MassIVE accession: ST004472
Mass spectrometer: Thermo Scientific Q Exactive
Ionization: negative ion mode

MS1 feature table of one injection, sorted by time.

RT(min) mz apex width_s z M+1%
13.80 114.935 1.3e5 11 - -
13.80 114.019 1.0e5 57 - -
13.83 281.978 7.6e5 11 - -
13.83 198.017 7.3e5 8 - -
13.83 353.077 3.5e5 8 - -
13.83 130.051 2.7e5 18 - -
13.83 336.051 2.1e5 7 - -
13.83 116.035 1.8e5 10 - -
13.83 456.163 1.6e5 7 - -
13.83 478.087 1.2e5 7 - -
13.83 79.957 1.2e5 10 - -
13.83 349.981 1.0e5 5 - -
13.86 381.988 7.0e5 16 1 8
13.86 304.115 5.3e5 11 - -
13.86 247.033 5.1e5 7 - -
13.86 281.108 5.0e5 21 1 12
13.86 120.012 4.5e5 8 - -
13.86 110.072 3.8e5 8 - -
13.86 442.009 3.8e5 16 - -
13.86 261.049 3.3e5 7 - -
13.86 230.007 3.0e5 13 - -
13.86 410.002 3.0e5 8 - -
13.86 295.994 2.3e5 8 - -
13.86 203.067 2.1e5 8 - -
13.86 379.955 2.1e5 11 - -
13.86 204.986 2.0e5 7 - -
13.86 297.060 1.8e5 7 - -
13.86 145.098 1.6e5 8 - -
13.86 169.986 1.4e5 16 - -
13.86 258.038 1.4e5 8 - -
13.86 247.093 1.3e5 10 - -
13.86 288.060 1.2e5 7 - -
13.86 112.937 1.2e5 8 - -
13.86 335.065 1.1e5 10 - -
13.86 342.017 1.0e5 5 - -
13.86 391.032 1.0e5 7 - -
13.89 243.038 4.8e5 15 - -
13.89 224.165 4.6e5 23 - -
13.89 272.065 4.3e5 10 - -
13.89 268.947 3.2e5 16 - -
13.89 97.977 2.5e5 7 - -
13.89 299.989 2.3e5 13 - -
13.89 299.002 2.2e5 18 - -
13.89 337.945 2.0e5 13 - -
13.89 379.144 1.7e5 7 - -
13.91 267.963 8.4e5 13 1 12
13.91 172.001 4.2e5 13 - -
13.91 457.020 3.2e5 10 - -
13.91 342.071 3.0e5 11 - -
13.91 365.940 2.9e5 11 - -
13.91 479.965 2.7e5 15 - -
13.91 370.042 2.0e5 8 - -
13.91 396.979 1.7e5 13 - -
13.91 463.917 1.5e5 8 - -
13.91 215.015 1.2e5 23 - -
13.91 440.047 1.2e5 6 - -
13.91 554.997 1.0e5 10 - -
13.91 137.027 1.0e5 15 - -
13.91 435.922 1.0e5 13 - -
13.94 252.039 5.4e5 12 - -
13.94 159.965 4.1e5 12 - -
13.94 742.006 3.7e5 6 - -
13.94 302.533 3.6e5 16 - -
13.94 590.832 3.2e5 8 - -
13.94 397.966 3.2e5 10 - -
13.94 779.962 2.4e5 6 - -
13.94 328.900 1.9e5 8 - -
13.94 454.918 1.6e5 6 - -
13.94 254.837 1.6e5 12 - -
13.94 341.015 1.5e5 13 - -
13.94 352.732 1.4e5 6 - -
13.94 289.995 1.3e5 11 - -
13.94 681.985 1.3e5 8 - -
13.94 577.942 1.3e5 10 - -
13.94 495.943 1.2e5 10 - -
13.94 192.018 1.1e5 10 - -
13.94 350.016 1.1e5 6 - -
13.94 214.955 1.1e5 13 - -
13.94 208.962 1.0e5 10 - -
13.97 588.833 7.7e5 10 - -
13.97 212.957 6.5e5 13 - -
13.97 686.811 6.4e5 8 1 17
13.97 354.925 5.9e5 11 - -
13.97 648.852 5.6e5 10 - -
13.97 134.943 5.2e5 15 - -
13.97 646.875 4.7e5 8 - -
13.97 256.947 4.6e5 13 - -
13.97 784.787 3.6e5 8 - -
13.97 143.970 3.0e5 12 - -
13.97 356.940 2.8e5 8 - -
13.97 650.853 2.7e5 10 - -
13.97 604.864 2.2e5 8 - -
13.97 492.836 2.2e5 10 - -
13.97 160.949 2.1e5 13 - -
13.97 189.051 2.0e5 11 - -
13.97 356.922 1.8e5 12 - -
13.97 590.812 1.6e5 8 - -
13.97 160.968 1.4e5 16 - -
13.97 338.929 1.4e5 8 - -
13.99 430.844 5.8e5 7 - -
13.99 137.996 5.3e5 18 - -
13.99 526.823 4.9e5 7 - -
13.99 96.990 4.8e5 10 - -
13.99 252.892 3.6e5 15 - -
13.99 350.869 3.5e5 13 - -
13.99 484.813 3.3e5 8 - -
13.99 394.859 2.7e5 10 - -
13.99 444.033 2.7e5 11 - -
13.99 432.558 2.2e5 5 - -
13.99 624.800 2.2e5 7 - -
13.99 448.846 2.1e5 8 - -
13.99 263.097 2.0e5 16 - -
13.99 542.009 1.7e5 7 - -
13.99 651.095 1.5e5 7 - -
13.99 296.882 1.5e5 13 - -
13.99 366.924 1.5e5 10 - -
13.99 388.911 1.4e5 13 - -
13.99 216.994 1.3e5 15 - -
13.99 454.880 1.2e5 6 - -
13.99 352.213 1.2e5 21 - -
13.99 546.822 1.1e5 6 - -
13.99 334.838 1.0e5 13 - -
14.02 292.914 8.2e5 7 - -
14.02 97.959 4.3e5 8 - -
14.02 98.964 4.0e5 8 - -
14.02 232.884 3.7e5 7 - -
14.02 134.916 3.2e5 8 - -
14.02 234.891 2.7e5 7 - -
14.02 386.836 2.5e5 8 - -
14.02 613.140 2.3e5 10 - -
14.02 79.957 1.8e5 10 - -
14.02 288.859 1.5e5 7 - -
14.02 401.130 1.4e5 13 - -
14.02 236.861 1.3e5 10 - -
14.02 268.983 1.2e5 7 - -
14.02 341.109 1.1e5 13 - -
14.02 116.959 1.0e5 13 - -
14.05 96.990 7.0e5 7 - -
14.05 96.929 4.1e5 11 - -
14.05 274.177 2.9e5 11 - -
14.05 154.123 2.2e5 8 - -
14.05 401.528 1.7e5 8 - -
14.05 192.957 1.6e5 19 - -
14.08 115.003 8.1e5 6 - -
14.08 171.006 8.1e5 11 - -
14.08 252.486 7.6e5 8 - -
14.08 392.017 6.7e5 6 - -
14.08 300.049 6.1e5 8 - -
14.08 609.023 4.8e5 6 - -
14.08 304.553 3.7e5 5 - -
14.08 568.057 3.6e5 6 - -
14.08 129.019 3.3e5 5 - -
14.08 174.016 3.2e5 11 - -
14.08 131.035 3.1e5 6 - -
14.08 305.069 2.9e5 6 - -
14.08 505.978 2.7e5 6 - -
14.08 700.057 2.7e5 6 - -
14.08 110.985 2.6e5 16 - -
14.08 85.029 1.8e5 10 - -
14.08 184.092 1.6e5 28 - -
14.08 294.179 1.4e5 10 - -
14.10 278.929 8.5e5 8 - -
14.10 96.976 6.7e5 6 - -
14.10 392.937 6.6e5 6 - -
14.10 120.012 6.5e5 8 - -
14.10 93.046 5.9e5 11 - -
14.10 434.947 5.4e5 8 - -
14.10 216.919 5.2e5 6 - -
14.10 304.061 5.0e5 8 - -
14.10 83.025 4.9e5 11 - -
14.10 376.022 4.8e5 6 - -
14.10 376.906 4.5e5 6 - -
14.10 99.926 4.3e5 8 - -
14.10 314.896 4.2e5 8 - -
14.10 298.114 4.1e5 6 - -
14.10 117.928 4.0e5 9 - -
14.10 110.072 3.4e5 11 - -
14.10 196.074 3.4e5 6 - -
14.10 159.939 2.6e5 6 - -
14.10 256.086 2.6e5 8 - -
14.10 137.035 2.4e5 13 - -
14.10 242.070 2.4e5 8 - -
14.10 307.115 2.4e5 6 - -
14.10 239.016 2.3e5 9 - -
14.10 115.921 2.1e5 8 - -
14.10 155.059 2.1e5 10 - -
14.10 172.957 2.0e5 10 - -
14.10 272.089 1.9e5 8 - -
14.10 136.051 1.9e5 26 - -
14.10 124.007 1.8e5 8 - -
14.10 290.099 1.8e5 6 - -
14.10 76.970 1.7e5 13 - -
14.10 114.934 1.7e5 9 - -
14.10 119.976 1.6e5 6 - -
14.10 174.934 1.6e5 8 - -
14.10 180.078 1.6e5 6 - -
14.10 136.088 1.5e5 8 - -
14.10 154.947 1.4e5 8 - -
14.10 193.035 1.3e5 8 - -
14.10 165.040 1.2e5 5 - -
14.13 587.029 8.5e5 6 - -
14.13 284.098 7.4e5 8 - -
14.13 196.994 6.1e5 9 - -
14.13 360.932 5.9e5 6 - -
14.13 215.033 5.0e5 8 - -
14.13 375.038 4.8e5 7 - -
14.13 242.051 4.7e5 6 - -
14.13 178.963 4.4e5 11 - -
14.13 87.009 4.3e5 12 - -
14.13 463.977 3.9e5 6 - -
14.13 360.048 3.7e5 7 - -
14.13 376.043 2.6e5 6 - -
14.13 516.950 2.5e5 8 - -
14.13 684.084 2.4e5 6 - -
14.13 593.049 1.6e5 6 - -
14.13 121.040 1.5e5 7 - -
14.13 366.015 1.3e5 8 - -
14.13 267.091 1.3e5 17 - -
14.13 398.025 1.1e5 8 - -
14.15 196.983 7.2e5 10 - -
14.15 458.966 6.2e5 8 - -
14.15 359.064 5.3e5 6 - -
14.15 200.945 5.0e5 8 - -
14.15 442.935 3.8e5 7 - -
14.15 261.059 3.7e5 7 - -
14.15 125.024 3.2e5 7 - -
14.15 384.950 2.7e5 4 - -
14.15 225.061 2.5e5 5 - -
14.15 166.983 2.5e5 13 - -
14.15 302.947 2.4e5 5 - -
14.15 826.107 2.3e5 6 - -
14.15 176.983 2.3e5 8 - -
14.15 415.062 1.9e5 6 - -
14.15 335.064 1.4e5 9 - -
14.18 500.977 8.8e5 9 - -
14.18 120.016 6.3e5 12 - -
14.18 180.041 5.4e5 11 - -
14.18 180.037 4.2e5 10 - -
14.18 524.938 4.2e5 5 - -
14.18 181.035 3.8e5 12 - -
14.18 321.080 3.7e5 7 - -
14.18 197.048 3.6e5 25 - -
14.18 606.940 3.3e5 7 - -
14.18 286.973 2.8e5 8 - -
14.18 227.065 2.6e5 10 - -
14.18 410.061 2.5e5 8 - -
14.18 282.948 2.2e5 6 - -
14.18 441.067 1.9e5 5 - -
14.18 540.968 1.9e5 6 - -
14.18 287.100 1.7e5 13 - -
14.18 508.024 1.7e5 6 - -
14.18 535.084 1.7e5 5 - -
14.18 100.010 1.7e5 8 - -
14.18 137.027 1.6e5 18 - -
14.18 343.062 1.6e5 5 - -
14.18 214.033 1.3e5 8 - -
14.18 412.167 1.3e5 8 - -
14.18 101.006 1.3e5 12 - -
14.18 176.044 1.1e5 5 - -
14.18 364.950 1.1e5 5 - -
14.20 413.170 7.9e5 9 - -
14.20 579.027 7.7e5 7 - -
14.20 200.054 7.5e5 16 - -
14.20 353.149 7.4e5 12 - -
14.20 297.106 5.9e5 7 - -
14.20 435.152 3.1e5 10 - -
14.20 156.028 2.9e5 10 - -
14.20 319.089 2.9e5 5 - -
14.20 204.970 2.8e5 9 - -
14.20 265.074 2.3e5 8 - -
14.20 495.173 2.2e5 5 - -
14.20 466.953 2.0e5 7 - -
14.20 644.038 1.7e5 6 - -
14.20 282.057 1.6e5 15 - -
14.20 331.000 1.3e5 7 - -
14.21 448.004 8.4e5 12 - -
14.21 622.991 7.3e5 5 - -
14.21 601.008 6.9e5 7 - -
14.21 582.980 6.1e5 8 - -
14.21 122.022 5.8e5 16 - -
14.21 289.010 5.1e5 5 - -
14.21 368.977 5.0e5 10 - -
14.21 450.979 4.7e5 10 - -
14.21 310.991 3.5e5 6 - -
14.21 201.020 3.2e5 14 - -
14.21 236.015 2.8e5 7 - -
14.21 318.068 2.8e5 10 - -
14.21 630.960 2.7e5 7 - -
14.21 203.032 2.1e5 8 - -
14.21 548.956 2.1e5 5 - -
14.21 598.954 1.9e5 8 - -
14.21 113.024 1.8e5 14 - -
14.21 546.074 1.8e5 4 - -
14.21 258.047 1.7e5 7 - -
14.21 143.071 1.4e5 386 - -
14.23 664.983 6.9e5 10 - -
14.23 532.982 6.2e5 9 - -
14.23 530.006 5.3e5 14 - -
14.23 612.009 3.5e5 7 - -
14.23 688.945 3.5e5 8 - -
14.23 606.997 3.2e5 5 - -
14.23 680.957 3.1e5 10 - -
14.23 268.041 3.0e5 13 - -
14.23 350.044 3.0e5 7 - -
14.23 770.946 2.5e5 7 - -
14.23 471.008 2.2e5 17 - -
14.23 762.960 2.1e5 13 - -
14.23 709.979 2.1e5 5 - -
14.23 650.985 2.1e5 6 - -
14.23 200.972 1.7e5 15 - -
14.23 852.950 1.6e5 6 - -
14.23 236.999 1.5e5 11 - -
14.24 754.974 8.3e5 11 - -
14.24 425.081 6.7e5 11 - -
14.24 836.977 5.8e5 7 - -
14.24 746.986 3.8e5 6 - -
14.24 918.979 3.3e5 6 - -
14.24 568.984 3.2e5 10 - -
14.26 142.996 8.0e5 35 - -
14.26 447.062 5.8e5 10 - -
14.26 614.986 5.0e5 16 - -
14.26 432.045 2.9e5 10 - -
14.26 318.018 1.9e5 5 - -
14.26 635.962 1.8e5 6 - -
14.28 487.001 4.9e5 16 - -
14.28 844.962 2.3e5 9 - -
14.28 514.047 1.9e5 10 - -
14.30 182.013 4.6e5 17 - -
14.30 140.909 2.1e5 25 - -
14.30 429.023 1.9e5 30 - -
14.30 553.987 1.8e5 8 - -
14.32 469.349 3.7e5 9 - -
14.32 458.000 2.8e5 5 - -
14.32 750.979 2.0e5 6 - -
14.32 522.875 1.8e5 12 - -
14.32 672.943 1.7e5 19 - -
14.32 592.027 1.1e5 7 - -
14.34 713.959 8.6e5 14 - -
14.34 209.004 8.6e5 59 - -
14.34 305.199 6.4e5 6 - -
14.34 96.939 6.0e5 15 - -
14.34 223.130 6.0e5 6 - -
14.34 263.475 6.0e5 9 - -
14.34 283.028 4.4e5 6 - -
14.34 294.984 3.6e5 8 - -
14.34 154.928 2.4e5 9 - -
14.34 599.937 2.3e5 9 - -
14.34 155.032 2.3e5 18 - -
14.34 258.913 1.2e5 8 - -
14.34 80.963 1.1e5 13 - -
14.37 841.096 8.1e5 9 1 32
14.37 626.943 7.3e5 18 - -
14.37 386.943 7.2e5 10 3 58
14.37 194.946 7.1e5 12 - -
14.37 265.042 6.6e5 7 - -
14.37 626.042 6.2e5 10 - -
14.37 480.024 6.1e5 8 - -
14.37 573.017 6.1e5 9 - -
14.37 276.949 5.4e5 15 - -
14.37 521.025 5.2e5 7 - -
14.37 544.038 4.9e5 10 - -
14.37 585.040 4.8e5 5 - -
14.37 468.447 4.3e5 10 - -
14.37 696.989 4.0e5 18 - -
14.37 561.482 4.0e5 12 - -
14.37 180.977 3.9e5 14 - -
14.37 532.015 3.6e5 9 - -
14.37 655.021 3.4e5 8 - -
14.37 293.486 3.2e5 7 - -
14.37 684.488 3.2e5 13 2 94
14.37 609.960 3.2e5 10 - -
14.37 735.939 3.2e5 16 - -
14.37 775.067 2.6e5 8 - -
14.37 176.936 2.5e5 10 - -
14.37 667.043 2.5e5 9 - -
14.37 562.027 2.4e5 9 - -
14.37 691.962 2.4e5 8 - -
14.37 347.046 2.4e5 5 - -
14.37 282.804 2.4e5 14 - -
14.37 797.998 1.1e5 15 - -
14.39 648.925 6.2e5 13 - -
14.39 715.958 5.4e5 18 - -
14.39 614.019 5.1e5 7 - -
14.39 238.910 4.5e5 10 - -
14.39 591.451 4.4e5 8 - -
14.39 198.918 4.3e5 13 - -
14.39 358.953 3.9e5 15 - -
14.39 923.098 3.9e5 12 - -
14.39 304.940 3.8e5 7 - -
14.39 440.872 3.7e5 9 - -
14.39 734.960 3.7e5 13 - -
14.39 160.962 3.6e5 14 - -
14.39 651.930 3.4e5 10 - -
14.39 652.960 3.2e5 9 - -
14.39 795.959 2.7e5 10 - -
14.39 531.472 2.7e5 10 - -
14.39 629.949 2.6e5 8 - -
14.39 655.064 2.6e5 8 - -
14.39 550.450 2.5e5 9 - -
14.39 669.910 1.3e5 9 - -
